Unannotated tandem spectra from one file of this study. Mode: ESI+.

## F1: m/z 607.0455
m/z 174.8260(4)  197.9898(6)  198.9978(20)  212.1753(4)  222.9825(4)  249.8081(4)  333.3468(4)  335.0133(84)  388.1180(4)  438.8654(4)  439.1149(5)  441.9684(4)  464.7087(4)  469.7274(4)  470.0209(4)  471.0083(5)  471.0289(63)  472.0323(4)  472.6984(4)  491.2339(4)  571.6794(4)  607.0448(100).

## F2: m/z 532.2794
m/z 104.1077(84)  122.0460(6)  133.9573(6)  135.8493(6)  147.8866(6)  162.9560(9)  259.9738(6)  281.9226(6)  316.0899(6)  318.1153(6)  318.6693(6)  343.0961(6)  389.3336(6)  414.2233(6)  454.1744(6)  459.0280(6)  470.9373(6)  473.2057(53)  473.2265(23)  477.9089(6)  524.7235(6)  532.2787(100).

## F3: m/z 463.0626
m/z 129.0960(7)  148.9235(7)  157.0607(7)  159.0054(30)  173.0208(7)  192.1071(8)  262.1088(7)  281.3170(7)  288.6898(7)  297.2746(7)  304.3423(8)  309.0364(8)  313.0310(31)  327.0466(27)  330.9857(7)  338.9040(7)  374.9305(7)  401.8746(8)  432.6759(7)  432.9362(7)  440.7279(7)  463.0623(100).

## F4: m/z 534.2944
m/z 104.1076(100)  105.1109(4)  211.9062(2)  231.1644(2)  234.7381(2)  325.1817(2)  366.1541(2)  438.0424(2)  457.7995(2)  474.2079(8)  475.2207(49)  476.2235(3)  491.2214(2)  491.2892(2)  534.2941(80).

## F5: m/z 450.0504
m/z 107.1104(6)  125.9025(6)  159.0054(100)  160.0089(7)  177.0159(13)  199.2012(6)  206.8499(6)  251.0261(6)  251.2451(6)  290.7798(6)  291.1535(6)  295.0208(26)  313.0312(76)  314.0345(24)  329.0829(7)  336.8530(7)  345.0187(6)  347.8727(7)  388.3767(7)  417.2127(7)  442.7486(6)  450.0500(74).

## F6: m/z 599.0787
m/z 126.9830(3)  159.0054(11)  171.1275(2)  183.9910(3)  258.8423(3)  279.2390(2)  290.8112(3)  302.6829(2)  306.7467(2)  309.0360(4)  313.0307(10)  326.0384(3)  327.0464(10)  379.3062(3)  406.4622(3)  449.0465(11)  462.0540(4)  463.0620(24)  464.0653(3)  465.0155(2)  500.4360(3)  599.0781(100).

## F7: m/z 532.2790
m/z 104.1077(75)  105.8715(2)  124.0609(2)  130.9659(2)  145.0299(2)  147.9160(2)  177.1789(2)  184.1815(2)  228.0212(3)  228.2371(2)  272.2585(2)  284.3156(2)  399.4157(2)  412.1690(2)  432.9228(2)  450.4331(2)  473.2053(44)  473.2624(4)  473.3004(4)  474.2086(5)  501.4290(2)  532.2789(100).

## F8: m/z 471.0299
m/z 102.9479(3)  106.9301(3)  112.1342(3)  115.9703(3)  116.8943(3)  121.1369(3)  197.9899(3)  198.9978(80)  206.2442(3)  271.7544(3)  335.0131(100)  336.0164(4)  337.9306(3)  343.3782(3)  383.1804(3)  399.7822(3)  419.8392(3)  421.2732(3)  445.1470(3)  455.1633(3)  458.8583(3)  471.0289(51).

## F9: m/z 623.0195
m/z 195.0936(7)  200.8727(7)  213.9637(8)  214.9716(53)  312.0334(8)  317.9942(6)  331.6866(6)  336.0168(7)  336.2253(6)  338.1504(6)  350.9871(100)  351.0105(7)  368.1371(6)  382.1024(6)  388.3792(6)  443.1289(6)  481.9684(6)  484.5730(7)  487.0026(13)  488.0067(6)  575.9819(9)  623.0183(12).

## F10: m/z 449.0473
m/z 109.8648(3)  154.1820(3)  159.0055(41)  177.0161(3)  198.2161(3)  209.1060(3)  211.2696(3)  229.7949(3)  292.0100(3)  293.7057(3)  295.0204(13)  302.1526(3)  310.0799(3)  312.0237(6)  313.0312(32)  321.7121(3)  331.6656(3)  337.1719(3)  412.1411(3)  431.4286(3)  444.2685(3)  449.0471(100).

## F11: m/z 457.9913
m/z 109.8955(18)  112.1243(18)  127.9765(19)  140.1684(18)  146.9822(23)  147.9440(21)  153.0120(19)  154.9006(18)  172.0330(19)  234.1679(25)  244.8254(19)  257.8914(18)  266.8165(18)  282.0714(21)  289.9679(22)  304.2597(22)  314.0593(21)  321.9751(100)  366.0507(21)  381.3121(21)  399.0023(23)  457.9905(83).

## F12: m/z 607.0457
m/z 105.9320(5)  118.9423(5)  128.8767(5)  130.8876(5)  141.9086(6)  154.8887(6)  196.9611(5)  198.9978(11)  199.2517(6)  215.1616(5)  318.2606(5)  324.2178(6)  335.0133(100)  350.9551(6)  352.2697(5)  471.0291(97)  483.3315(5)  520.6466(6)  548.7318(6)  586.7438(6)  599.0239(6)  607.0452(61).

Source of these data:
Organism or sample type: Bathymodiolus puteoserpentis
Sample: method: AP-MALDI imaging, DHB matrix, positive mode
Study: MetaboLights MTBLS805 - GNPS Spatial metabolomics of in situ, host-microbe interactions (On-tissue MALDI imaging MS/MS assay)
